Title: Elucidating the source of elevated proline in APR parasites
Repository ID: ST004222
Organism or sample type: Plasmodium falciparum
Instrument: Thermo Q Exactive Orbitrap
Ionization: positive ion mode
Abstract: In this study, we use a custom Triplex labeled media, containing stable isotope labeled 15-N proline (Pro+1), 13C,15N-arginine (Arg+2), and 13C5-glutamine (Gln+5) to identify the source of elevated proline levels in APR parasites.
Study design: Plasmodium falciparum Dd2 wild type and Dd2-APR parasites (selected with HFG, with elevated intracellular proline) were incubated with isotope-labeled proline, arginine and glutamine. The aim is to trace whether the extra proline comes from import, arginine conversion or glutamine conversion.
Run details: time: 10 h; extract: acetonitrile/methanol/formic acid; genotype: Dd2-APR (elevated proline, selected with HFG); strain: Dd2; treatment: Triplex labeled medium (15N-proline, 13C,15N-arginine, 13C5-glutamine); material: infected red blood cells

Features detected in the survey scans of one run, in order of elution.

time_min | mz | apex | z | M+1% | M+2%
8.14 | 206.140 | 2.5e5 | - | - | -
8.14 | 186.113 | 1.0e6 | - | - | -
8.14 | 77.038 | 3.3e5 | - | - | -
8.15 | 164.930 | 8.9e5 | - | - | -
8.16 | 70.065 | 7.4e5 | - | - | -
8.16 | 425.207 | 3.1e5 | 1 | 22 | -
8.16 | 332.076 | 1.7e5 | - | - | -
8.16 | 209.090 | 7.3e5 | 1 | 10 | -
8.16 | 225.064 | 3.2e5 | 1 | 9 | -
8.16 | 231.072 | 1.6e5 | - | - | -
8.17 | 180.904 | 3.6e5 | - | - | -
8.17 | 188.105 | 2.6e5 | 1 | 18 | -
8.18 | 252.078 | 2.3e5 | - | - | -
8.18 | 268.070 | 1.8e5 | - | - | -
8.19 | 230.096 | 7.0e5 | - | - | -
8.19 | 268.052 | 1.1e6 | 1 | 10 | -
8.20 | 77.038 | 3.6e5 | - | - | -
8.20 | 104.624 | 3.5e5 | - | - | -
8.20 | 103.594 | 3.3e5 | - | - | -
8.20 | 105.104 | 8.0e5 | - | - | -
8.20 | 284.889 | 2.0e5 | - | - | -
8.21 | 103.593 | 4.1e5 | - | - | -
8.21 | 104.625 | 4.1e5 | - | - | -
8.22 | 77.038 | 3.9e5 | - | - | -
8.26 | 104.119 | 1.1e6 | 1 | 5 | -
8.26 | 149.024 | 5.7e5 | - | - | -
8.26 | 104.078 | 8.0e5 | - | - | -
8.26 | 132.093 | 4.7e5 | - | - | -
8.27 | 132.037 | 7.4e5 | - | - | -
8.27 | 152.022 | 2.3e5 | - | - | -
8.28 | 104.096 | 6.4e5 | - | - | -
8.28 | 104.119 | 4.9e5 | - | - | -
8.28 | 104.136 | 5.7e5 | - | - | -
8.28 | 186.981 | 5.7e5 | - | - | -
8.28 | 143.959 | 4.6e5 | - | - | -
8.28 | 116.972 | 2.1e5 | - | - | -
8.28 | 142.991 | 2.0e5 | - | - | -
8.29 | 141.984 | 5.3e5 | - | - | -
8.29 | 176.041 | 2.4e5 | - | - | -
8.29 | 111.020 | 2.3e5 | - | - | -
8.29 | 329.182 | 2.0e5 | - | - | -
8.29 | 131.342 | 1.9e5 | - | - | -
8.30 | 133.074 | 1.0e6 | - | - | -
8.30 | 263.147 | 7.4e5 | 1 | 11 | -
8.30 | 114.066 | 5.4e5 | - | - | -
8.30 | 104.135 | 4.8e5 | - | - | -
8.30 | 140.996 | 4.8e5 | - | - | -
8.30 | 132.818 | 2.1e5 | - | - | -
8.30 | 285.129 | 2.0e5 | - | - | -
8.30 | 302.135 | 5.0e5 | 1 | 17 | -
8.30 | 318.166 | 4.1e5 | 1 | 17 | -
8.30 | 104.119 | 3.4e5 | - | - | -
8.31 | 145.955 | 2.1e5 | - | - | -
8.32 | 161.137 | 7.8e5 | - | - | -
8.32 | 118.071 | 3.4e5 | - | - | -
8.32 | 130.159 | 1.7e5 | - | - | -
8.32 | 104.104 | 1.6e5 | - | - | -
8.32 | 343.198 | 1.1e6 | - | - | -
8.32 | 236.957 | 2.4e5 | - | - | -
8.33 | 104.079 | 2.5e5 | - | - | -
8.33 | 414.235 | 2.4e5 | 1 | 25 | -
8.33 | 77.038 | 3.7e5 | 1 | 7 | -
8.33 | 132.118 | 3.6e5 | - | - | -
8.34 | 159.077 | 4.3e5 | - | - | -
8.35 | 161.970 | 3.2e5 | - | - | -
8.35 | 132.061 | 2.8e5 | - | - | -
8.35 | 176.103 | 2.7e5 | - | - | -
8.35 | 198.085 | 2.2e5 | - | - | -
8.35 | 104.119 | 1.6e5 | - | - | -
8.37 | 118.071 | 2.5e5 | - | - | -
8.37 | 235.031 | 2.1e5 | - | - | -
8.37 | 156.029 | 1.6e5 | - | - | -
8.37 | 163.123 | 1.6e5 | - | - | -
8.38 | 160.097 | 1.0e6 | 1 | 10 | -
8.38 | 191.067 | 9.1e5 | 1 | 8 | -
8.38 | 213.049 | 2.6e5 | - | - | -
8.39 | 173.056 | 2.4e5 | - | - | -
8.40 | 132.094 | 1.8e5 | - | - | -
8.40 | 142.948 | 6.8e5 | - | - | -
8.41 | 116.071 | 6.6e5 | - | - | -
8.44 | 143.997 | 1.6e5 | - | - | -
8.44 | 77.038 | 3.6e5 | - | - | -
8.45 | 116.071 | 6.6e5 | - | - | -
8.45 | 203.103 | 2.8e5 | 1 | 12 | -
8.45 | 216.064 | 2.8e5 | - | - | -
8.47 | 173.092 | 4.4e5 | 1 | 8 | -
8.47 | 255.101 | 8.6e5 | - | - | -
8.47 | 248.088 | 3.6e5 | 1 | 10 | -
8.48 | 277.083 | 3.1e5 | 1 | 10 | -
8.48 | 146.981 | 1.1e6 | - | - | -
8.48 | 103.956 | 2.4e5 | - | - | -
8.48 | 123.965 | 1.9e5 | - | - | -
8.48 | 303.884 | 1.7e5 | - | - | -
8.49 | 116.071 | 6.0e5 | - | - | -
8.50 | 330.170 | 3.3e5 | 2 | 38 | -
8.50 | 116.071 | 5.7e5 | - | - | -
8.50 | 262.165 | 2.6e5 | - | - | -
8.50 | 250.178 | 2.1e5 | - | - | -
8.51 | 116.071 | 5.6e5 | - | - | -
8.52 | 440.140 | 6.4e5 | - | - | -
8.53 | 263.132 | 1.9e5 | 1 | 14 | -
8.54 | 440.641 | 3.4e5 | 2 | 38 | -
8.55 | 202.144 | 1.9e5 | 1 | 12 | -
8.56 | 172.133 | 8.6e5 | 1 | 11 | -
8.57 | 176.128 | 9.3e5 | 1 | 8 | -
8.57 | 100.065 | 1.6e5 | - | - | -
8.58 | 82.537 | 9.3e5 | - | - | -
8.58 | 129.020 | 9.1e5 | 1 | 11 | 6
8.58 | 170.047 | 2.8e5 | - | - | -
8.58 | 95.044 | 2.5e5 | - | - | -
8.58 | 129.023 | 2.4e5 | - | - | -
8.58 | 179.991 | 3.2e5 | - | - | -
8.58 | 223.989 | 2.7e5 | - | - | -
8.59 | 146.030 | 8.4e5 | 1 | 15 | -
8.59 | 192.062 | 6.5e5 | - | - | -
8.59 | 268.961 | 2.5e5 | 1 | 25 | -
8.59 | 301.151 | 1.6e5 | - | - | -
8.59 | 94.547 | 1.5e5 | - | - | -
8.59 | 130.017 | 1.1e6 | 1 | 5 | -
8.59 | 203.007 | 7.3e5 | - | - | -
8.59 | 129.066 | 4.5e5 | - | - | -
8.59 | 141.051 | 4.5e5 | 1 | 15 | 17
8.59 | 291.977 | 3.2e5 | - | - | -
8.59 | 100.024 | 2.6e5 | - | - | -
8.59 | 94.546 | 2.1e5 | - | - | -
8.59 | 218.984 | 1.5e5 | 1 | 26 | 27
8.60 | 82.014 | 3.7e5 | - | - | -
8.60 | 210.197 | 2.3e5 | 1 | 17 | -
8.60 | 221.018 | 1.7e5 | - | - | -
8.60 | 316.988 | 1.7e5 | 1 | 30 | 41
8.60 | 91.542 | 2.0e5 | - | - | -
8.61 | 124.041 | 1.8e5 | - | - | -
8.62 | 530.283 | 9.1e5 | 1 | 31 | -
8.62 | 256.640 | 2.1e5 | - | - | -
8.62 | 85.028 | 1.9e5 | - | - | -
8.62 | 98.512 | 1.6e5 | - | - | -
8.64 | 85.028 | 2.5e5 | - | - | -
8.65 | 145.050 | 3.2e5 | - | - | -
8.65 | 246.172 | 9.8e5 | - | - | -
8.65 | 123.092 | 4.5e5 | 1 | 9 | -
8.69 | 167.013 | 6.2e5 | - | - | -
8.69 | 142.948 | 3.0e5 | - | - | -
8.69 | 164.930 | 2.5e5 | - | - | -
8.71 | 84.960 | 8.3e5 | - | - | -
8.72 | 257.978 | 1.6e5 | - | - | -
8.73 | 138.996 | 6.6e5 | - | - | -
8.74 | 138.996 | 9.4e5 | 1 | 6 | -
8.74 | 146.981 | 9.1e5 | - | - | -
8.74 | 180.990 | 2.7e5 | - | - | -
8.74 | 97.969 | 2.2e5 | - | - | -
8.74 | 181.989 | 1.8e5 | - | - | -
8.74 | 111.020 | 1.8e5 | - | - | -
8.74 | 140.962 | 1.6e5 | - | - | -
8.74 | 113.964 | 7.9e5 | - | - | -
8.74 | 110.020 | 5.8e5 | - | - | -
8.74 | 98.512 | 5.5e5 | - | - | -
8.74 | 111.039 | 4.3e5 | - | - | -
8.74 | 154.991 | 4.1e5 | - | - | -
8.74 | 287.889 | 3.7e5 | - | - | -
8.74 | 305.900 | 3.4e5 | - | - | -
8.74 | 328.916 | 3.1e5 | - | - | -
8.74 | 139.964 | 2.2e5 | - | - | -
8.74 | 234.957 | 1.7e5 | - | - | -
8.76 | 102.970 | 2.3e5 | - | - | -
8.76 | 230.114 | 1.2e6 | 1 | 16 | -
8.76 | 214.918 | 4.5e5 | - | - | -
8.77 | 232.929 | 5.3e5 | - | - | -
8.77 | 121.966 | 4.6e5 | - | - | -
8.77 | 126.990 | 3.5e5 | - | - | -
8.77 | 103.956 | 3.2e5 | - | - | -
8.77 | 250.939 | 2.2e5 | - | - | -
8.77 | 123.965 | 2.0e5 | - | - | -
8.77 | 105.954 | 1.5e5 | - | - | -
8.77 | 99.531 | 8.2e5 | - | - | -
8.77 | 162.008 | 3.2e5 | - | - | -
8.77 | 77.038 | 3.7e5 | - | - | -
8.78 | 271.917 | 3.2e5 | - | - | -
8.78 | 90.526 | 2.9e5 | - | - | -
8.78 | 440.251 | 2.3e5 | 1 | 19 | -
8.78 | 248.901 | 1.9e5 | - | - | -
8.78 | 102.034 | 3.6e5 | 1 | 13 | -
8.78 | 152.947 | 2.6e5 | - | - | -
8.78 | 193.974 | 2.1e5 | - | - | -
8.79 | 273.955 | 5.5e5 | - | - | -
8.79 | 255.945 | 5.4e5 | - | - | -
8.79 | 195.969 | 3.8e5 | - | - | -
8.79 | 90.526 | 3.7e5 | - | - | -
8.79 | 208.040 | 2.9e5 | - | - | -
8.79 | 129.979 | 2.5e5 | - | - | -
8.79 | 296.971 | 2.1e5 | - | - | -
8.79 | 171.006 | 1.6e5 | - | - | -
8.79 | 111.039 | 5.9e5 | - | - | -
8.79 | 350.893 | 2.4e5 | - | - | -
8.80 | 177.958 | 3.0e5 | - | - | -
8.80 | 282.905 | 3.0e5 | - | - | -
8.80 | 185.024 | 1.1e6 | - | - | -
8.80 | 218.985 | 3.6e5 | - | - | -
8.80 | 300.916 | 2.5e5 | - | - | -
8.80 | 122.547 | 1.9e5 | - | - | -
8.81 | 79.018 | 1.7e5 | - | - | -
8.82 | 248.150 | 3.1e5 | 1 | 15 | -
8.82 | 138.055 | 1.8e5 | - | - | -
8.84 | 152.947 | 2.1e5 | - | - | -
8.84 | 213.124 | 1.5e5 | - | - | -
8.85 | 77.038 | 3.7e5 | - | - | -
8.86 | 485.200 | 3.2e5 | 1 | 29 | -
8.86 | 175.144 | 2.8e5 | 1 | 9 | -
8.87 | 220.935 | 2.1e5 | - | - | -
8.88 | 118.082 | 2.6e5 | - | - | -
8.88 | 118.099 | 2.5e5 | - | - | -
8.89 | 118.052 | 5.4e5 | - | - | -
8.90 | 118.119 | 4.2e5 | - | - | -
8.90 | 188.074 | 2.2e5 | - | - | -
8.91 | 138.996 | 5.8e5 | - | - | -
8.91 | 121.966 | 5.4e5 | - | - | -
8.91 | 103.956 | 3.5e5 | - | - | -
8.91 | 154.990 | 3.2e5 | - | - | -
8.91 | 74.096 | 2.3e5 | - | - | -
8.91 | 118.712 | 1.6e5 | - | - | -
8.92 | 309.138 | 1.8e5 | - | - | -
8.92 | 245.946 | 1.6e5 | - | - | -
8.92 | 119.084 | 4.2e5 | - | - | -
8.92 | 118.713 | 1.8e5 | - | - | -
8.93 | 77.038 | 3.8e5 | - | - | -
8.93 | 117.465 | 1.9e5 | - | - | -
8.93 | 117.467 | 1.6e5 | - | - | -
8.94 | 288.922 | 2.1e5 | - | - | -
8.95 | 141.072 | 3.0e5 | - | - | -
8.95 | 118.053 | 7.8e5 | - | - | -
8.96 | 139.988 | 8.1e5 | - | - | -
8.96 | 138.996 | 5.8e5 | - | - | -
8.96 | 118.101 | 5.3e5 | - | - | -
8.96 | 123.965 | 5.1e5 | - | - | -
8.96 | 303.884 | 4.9e5 | - | - | -
8.96 | 118.082 | 4.8e5 | - | - | -
8.96 | 105.954 | 4.5e5 | - | - | -
8.96 | 113.964 | 4.4e5 | - | - | -
8.96 | 141.984 | 3.3e5 | - | - | -
8.96 | 118.092 | 3.3e5 | - | - | -
8.96 | 154.990 | 2.1e5 | - | - | -
8.96 | 143.959 | 1.8e5 | - | - | -
8.97 | 118.121 | 5.3e5 | - | - | -
8.98 | 84.960 | 1.1e6 | - | - | -
9.00 | 255.146 | 1.7e5 | - | - | -
9.01 | 186.113 | 2.9e5 | 1 | 13 | -
9.04 | 142.948 | 3.8e5 | - | - | -
9.06 | 190.108 | 1.6e5 | - | - | -
9.07 | 84.960 | 7.2e5 | - | - | -
9.08 | 124.087 | 5.5e5 | - | - | -
9.08 | 250.178 | 2.5e5 | - | - | -
9.09 | 164.930 | 3.7e5 | - | - | -
9.10 | 375.224 | 7.2e5 | 1 | 17 | -
9.12 | 298.084 | 3.7e5 | 1 | 11 | -
9.12 | 274.104 | 2.1e5 | 1 | 11 | -
9.13 | 276.102 | 3.8e5 | 1 | 12 | -
9.14 | 132.102 | 8.1e5 | - | - | -
9.14 | 118.072 | 4.9e5 | - | - | -
9.14 | 142.027 | 3.8e5 | - | - | -
9.15 | 177.060 | 4.6e5 | - | - | -
9.15 | 71.062 | 2.6e5 | - | - | -
9.16 | 101.079 | 7.5e5 | - | - | -
9.16 | 177.093 | 4.7e5 | - | - | -
9.16 | 100.102 | 1.6e5 | - | - | -
9.16 | 332.562 | 2.6e5 | - | - | -
9.16 | 564.051 | 2.1e5 | 1 | 13 | -
9.16 | 200.128 | 2.1e5 | - | - | -
9.17 | 159.109 | 3.1e5 | - | - | -
9.17 | 428.037 | 2.1e5 | - | - | -
9.17 | 178.272 | 1.6e5 | - | - | -
9.18 | 160.093 | 1.1e6 | 1 | 6 | -
9.18 | 176.117 | 9.8e5 | - | - | -
9.18 | 294.199 | 3.2e5 | - | - | -
9.18 | 353.232 | 1.9e5 | - | - | -
9.18 | 686.099 | 4.6e5 | - | - | -
9.18 | 71.062 | 4.4e5 | - | - | -
9.18 | 320.214 | 3.1e5 | - | - | -
9.18 | 197.101 | 2.4e5 | - | - | -
9.18 | 136.062 | 2.2e5 | - | - | -
9.18 | 70.065 | 2.1e5 | - | - | -
9.19 | 175.980 | 2.1e5 | - | - | -
9.19 | 199.102 | 1.2e6 | 1 | 5 | -
9.19 | 159.096 | 3.8e5 | - | - | -
9.19 | 158.093 | 3.3e5 | - | - | -
9.19 | 178.269 | 2.0e5 | - | - | -
9.20 | 221.084 | 3.4e5 | - | - | -
9.20 | 181.091 | 2.0e5 | - | - | -
9.21 | 177.059 | 7.8e5 | - | - | -
9.21 | 77.038 | 4.1e5 | - | - | -
9.21 | 177.147 | 3.0e5 | - | - | -
9.21 | 175.181 | 1.5e5 | - | - | -
9.22 | 177.182 | 7.0e5 | 1 | 4 | -
9.22 | 112.087 | 3.7e5 | 1 | 8 | -
9.22 | 324.060 | 2.0e5 | - | - | -
9.23 | 177.180 | 4.7e5 | 1 | 6 | -
9.23 | 177.057 | 4.9e5 | - | - | -
9.23 | 148.043 | 2.0e5 | - | - | -
9.23 | 118.086 | 1.1e6 | - | - | -
9.25 | 77.038 | 3.3e5 | - | - | -
9.25 | 157.074 | 3.2e5 | - | - | -
9.27 | 157.074 | 3.8e5 | - | - | -
9.27 | 141.959 | 3.0e5 | - | - | -
9.27 | 185.991 | 2.4e5 | - | - | -
9.27 | 177.112 | 1.6e5 | - | - | -
9.27 | 118.087 | 7.9e5 | - | - | -
9.27 | 200.041 | 4.9e5 | - | - | -
9.27 | 77.038 | 3.9e5 | 1 | 6 | -
9.28 | 233.161 | 3.9e5 | - | - | -
9.28 | 111.055 | 2.0e5 | - | - | -
9.28 | 167.013 | 1.0e6 | - | - | -
9.29 | 236.150 | 2.1e5 | 1 | 9 | -
9.30 | 156.129 | 2.9e5 | - | - | -
9.30 | 71.062 | 2.4e5 | - | - | -
9.31 | 136.101 | 2.5e5 | 1 | 8 | -
9.31 | 164.009 | 2.0e5 | - | - | -
9.32 | 179.062 | 4.4e5 | - | - | -
9.32 | 117.074 | 7.6e5 | 1 | 6 | 56
9.32 | 133.097 | 7.0e5 | - | - | -
9.32 | 115.087 | 3.0e5 | - | - | -
9.32 | 74.096 | 1.9e5 | - | - | -
9.32 | 214.173 | 1.6e5 | - | - | -
9.34 | 336.048 | 2.4e5 | - | - | -
9.35 | 417.199 | 4.6e5 | - | - | -
9.36 | 86.096 | 5.1e5 | - | - | -
9.36 | 103.123 | 1.8e5 | - | - | -
9.36 | 228.117 | 1.6e5 | - | - | -
9.39 | 124.040 | 1.8e5 | - | - | -
9.40 | 84.081 | 6.7e5 | - | - | -
9.41 | 189.135 | 8.8e5 | 1 | 8 | 23
9.41 | 118.086 | 4.7e5 | - | - | -
9.41 | 219.141 | 2.2e5 | - | - | -
9.41 | 335.064 | 1.6e5 | - | - | -
9.42 | 118.086 | 4.3e5 | - | - | -
9.43 | 255.146 | 4.5e5 | 1 | 15 | -
9.43 | 191.139 | 2.9e5 | 1 | 13 | -
9.43 | 144.102 | 3.5e5 | - | - | -
9.43 | 231.066 | 2.5e5 | 1 | 8 | -
9.43 | 311.036 | 1.6e5 | - | - | -
9.43 | 191.077 | 1.0e6 | - | - | -
9.43 | 129.102 | 9.5e5 | - | - | -
9.43 | 385.192 | 2.3e5 | 1 | 16 | -
9.44 | 347.122 | 2.4e5 | - | - | -
9.44 | 291.155 | 1.5e5 | - | - | -
9.46 | 230.158 | 5.1e5 | 1 | 7 | -
9.47 | 246.182 | 6.8e5 | 1 | 13 | -
9.47 | 251.054 | 1.8e5 | - | - | -
9.48 | 235.080 | 1.0e6 | 1 | 9 | -
9.50 | 110.071 | 9.8e5 | - | - | -
9.51 | 272.107 | 2.4e5 | - | - | -
9.51 | 195.088 | 1.6e5 | - | - | -
9.55 | 118.086 | 2.4e5 | - | - | -
9.56 | 142.948 | 4.7e5 | - | - | -
9.57 | 118.071 | 2.6e5 | - | - | -
9.57 | 118.086 | 2.7e5 | - | - | -
9.59 | 118.071 | 2.1e5 | - | - | -
9.62 | 246.182 | 1.0e6 | 1 | 12 | -
9.62 | 268.164 | 1.8e5 | 1 | 17 | -
9.65 | 267.108 | 9.4e5 | - | - | -
9.65 | 77.038 | 4.3e5 | - | - | -
9.67 | 266.110 | 2.8e5 | - | - | -
9.69 | 214.101 | 1.7e5 | - | - | -
9.70 | 142.948 | 4.9e5 | - | - | -
9.70 | 408.132 | 1.5e5 | - | - | -
9.70 | 146.165 | 3.1e5 | - | - | -
9.72 | 142.948 | 5.4e5 | - | - | -
9.74 | 161.129 | 5.1e5 | 1 | 9 | -
9.74 | 77.038 | 3.6e5 | - | - | -
9.74 | 118.071 | 1.6e5 | - | - | -
9.78 | 122.071 | 9.2e5 | - | - | -
9.78 | 174.160 | 2.4e5 | - | - | -
9.78 | 141.959 | 2.1e5 | - | - | -
9.80 | 219.134 | 1.9e5 | - | - | -
9.80 | 189.173 | 2.4e5 | - | - | -
9.81 | 262.140 | 4.7e5 | - | - | -
9.81 | 204.135 | 2.3e5 | 1 | 13 | -
9.81 | 239.139 | 6.4e5 | 1 | 15 | -
9.81 | 192.123 | 3.0e5 | - | - | -
9.81 | 319.073 | 2.1e5 | - | - | -
9.81 | 251.630 | 1.5e5 | 2 | 25 | -
9.83 | 142.948 | 5.3e5 | - | - | -
9.87 | 214.101 | 1.6e5 | - | - | -
9.88 | 142.948 | 5.1e5 | - | - | -
9.89 | 171.149 | 7.0e5 | 1 | 13 | -
9.92 | 103.123 | 5.6e5 | 1 | 6 | -
9.93 | 244.112 | 2.4e5 | 1 | 11 | -
9.94 | 142.948 | 5.5e5 | - | - | -
9.97 | 223.634 | 2.4e5 | 2 | 20 | -
9.97 | 324.213 | 2.7e5 | - | - | -
9.99 | 142.948 | 5.4e5 | - | - | -
10.01 | 125.986 | 1.1e6 | - | - | -
10.01 | 272.172 | 4.7e5 | 1 | 16 | -
10.02 | 124.087 | 4.5e5 | - | - | -
10.03 | 142.948 | 5.6e5 | - | - | -
10.04 | 345.250 | 2.0e5 | 1 | 19 | -
10.05 | 144.102 | 2.5e5 | - | - | -
10.05 | 125.986 | 1.1e6 | - | - | -
10.06 | 144.102 | 2.6e5 | - | - | -
10.08 | 161.129 | 3.6e5 | 1 | 9 | -
10.08 | 141.959 | 2.0e5 | - | - | -
10.12 | 253.130 | 4.0e5 | 1 | 17 | -
10.12 | 167.013 | 5.9e5 | - | - | -
